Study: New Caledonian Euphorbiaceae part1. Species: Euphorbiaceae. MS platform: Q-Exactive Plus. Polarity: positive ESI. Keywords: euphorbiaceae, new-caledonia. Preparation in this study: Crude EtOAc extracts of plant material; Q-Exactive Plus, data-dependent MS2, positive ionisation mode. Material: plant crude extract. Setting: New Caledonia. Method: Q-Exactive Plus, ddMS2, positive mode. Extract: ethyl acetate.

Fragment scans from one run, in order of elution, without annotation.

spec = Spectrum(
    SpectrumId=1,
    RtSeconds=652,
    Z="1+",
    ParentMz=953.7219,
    data=[(69.0702, 25), (81.0701, 29), (95.0857, 35), (109.1011, 38), (119.0852, 23), (133.1015, 22), (337.2370, 34), (393.4466, 22), (483.3792, 99), (493.3287, 767), (494.3336, 109), (511.3381, 52), (588.5381, 27), (688.0188, 24), (953.7201, 1000)]
)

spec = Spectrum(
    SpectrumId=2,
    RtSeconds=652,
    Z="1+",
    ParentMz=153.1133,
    data=[(58.0656, 61), (59.0610, 117), (68.0502, 108), (70.0655, 180), (71.0610, 110), (83.0606, 55), (85.0765, 146), (95.0606, 318), (97.0760, 93), (109.0762, 133), (110.0714, 180), (111.0793, 89), (111.0917, 285), (112.0872, 760), (122.0712, 61), (135.0916, 92), (136.0867, 623), (153.1131, 1000)]
)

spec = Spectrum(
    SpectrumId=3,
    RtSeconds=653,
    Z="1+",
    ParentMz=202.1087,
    data=[(68.0501, 23), (79.0295, 37), (93.0452, 46), (95.0607, 28), (114.9565, 40), (119.0607, 26), (120.0556, 166), (121.0639, 50), (134.0713, 28), (161.0820, 1000), (162.0862, 54), (175.0981, 27), (179.0923, 47), (202.1086, 149)]
)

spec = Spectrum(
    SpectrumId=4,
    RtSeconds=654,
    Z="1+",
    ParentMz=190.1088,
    data=[(66.0343, 188), (67.0296, 283), (80.0498, 227), (81.0450, 80), (95.0607, 70), (107.0607, 647), (108.0561, 126), (109.0760, 62), (122.0714, 215), (123.0673, 58), (148.0868, 968), (149.0819, 1000), (150.0901, 381), (161.0824, 60), (163.0980, 193), (167.0071, 73), (173.0822, 171), (190.1075, 610)]
)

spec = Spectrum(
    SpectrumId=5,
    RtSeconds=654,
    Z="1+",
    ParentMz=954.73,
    data=[(79.9503, 20), (81.0702, 21), (314.7878, 22), (452.7480, 25), (483.3801, 119), (493.3295, 847), (494.3331, 362), (495.3427, 26), (499.0035, 23), (511.3377, 64), (664.4168, 24), (721.0930, 29), (954.7241, 1000)]
)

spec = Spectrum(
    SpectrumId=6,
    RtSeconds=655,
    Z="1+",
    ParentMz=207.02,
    data=[(95.0606, 75), (115.9643, 1000), (116.9723, 29), (133.9744, 230), (137.0822, 300), (148.0872, 22), (161.0823, 22), (165.0774, 22), (179.0927, 25), (184.0021, 25)]
)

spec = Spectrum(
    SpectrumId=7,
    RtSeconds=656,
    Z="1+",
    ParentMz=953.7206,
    data=[(67.0552, 17), (79.0550, 18), (95.0862, 32), (109.1017, 19), (145.1739, 16), (243.8007, 17), (267.0171, 16), (280.7779, 16), (351.3675, 21), (357.6550, 18), (483.3829, 107), (493.3285, 741), (494.3300, 145), (511.3398, 28), (953.7197, 1000)]
)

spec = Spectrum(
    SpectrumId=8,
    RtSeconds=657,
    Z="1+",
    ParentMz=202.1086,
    data=[(68.0499, 22), (79.0295, 49), (93.0449, 55), (95.0605, 27), (114.9565, 22), (119.0605, 25), (120.0556, 143), (121.0641, 41), (132.9666, 24), (134.0710, 33), (161.0819, 1000), (162.0873, 47), (175.0975, 28), (179.0926, 54), (202.1085, 139)]
)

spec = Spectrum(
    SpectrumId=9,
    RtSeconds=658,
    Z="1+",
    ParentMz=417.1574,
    data=[(98.0968, 188), (105.0335, 20), (112.9708, 23), (116.9724, 19), (119.9665, 17), (151.0755, 86), (163.0746, 21), (182.1546, 91), (229.7824, 30), (236.0105, 22), (417.1571, 1000)]
)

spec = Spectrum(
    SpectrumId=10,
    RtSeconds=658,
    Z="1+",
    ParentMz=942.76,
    data=[(99.8739, 7), (227.9080, 7), (304.1094, 8), (425.2801, 10), (704.7752, 8), (900.3323, 11), (942.7604, 1000)]
)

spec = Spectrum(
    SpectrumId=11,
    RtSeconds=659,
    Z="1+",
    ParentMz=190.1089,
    data=[(66.0344, 191), (67.0297, 299), (80.0498, 262), (81.0453, 55), (107.0607, 551), (108.0560, 178), (110.0714, 158), (111.0795, 53), (119.0857, 50), (122.0715, 145), (147.0661, 73), (148.0868, 1000), (149.0818, 862), (150.0899, 292), (163.0976, 145), (167.0073, 50), (173.0825, 228), (190.1079, 554)]
)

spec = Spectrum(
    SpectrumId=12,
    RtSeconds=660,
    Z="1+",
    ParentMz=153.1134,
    data=[(59.0611, 131), (68.0499, 88), (70.0657, 135), (71.0608, 92), (83.0607, 33), (85.0765, 117), (95.0606, 315), (97.0763, 89), (109.0762, 107), (110.0715, 147), (111.0802, 105), (111.0919, 305), (112.0873, 806), (122.0710, 56), (126.1023, 55), (135.0914, 94), (136.0868, 544), (153.1131, 1000)]
)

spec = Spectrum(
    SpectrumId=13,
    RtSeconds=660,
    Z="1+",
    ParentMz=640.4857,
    data=[(69.0705, 43), (71.0861, 25), (83.0858, 27), (95.0858, 28), (283.2637, 38), (345.1826, 28), (357.1850, 284), (359.1637, 282), (360.1704, 86), (361.1794, 35), (373.1802, 305), (374.1854, 257), (375.1948, 325), (387.1935, 198), (415.2269, 215), (610.4382, 183), (625.4615, 1000), (626.4637, 238)]
)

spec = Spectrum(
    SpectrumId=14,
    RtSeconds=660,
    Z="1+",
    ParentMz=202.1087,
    data=[(68.0499, 31), (79.0296, 58), (93.0451, 56), (119.0604, 36), (120.0559, 139), (121.0634, 37), (134.0712, 41), (161.0821, 1000), (162.0868, 35), (175.0976, 26), (179.0925, 54), (202.1086, 143)]
)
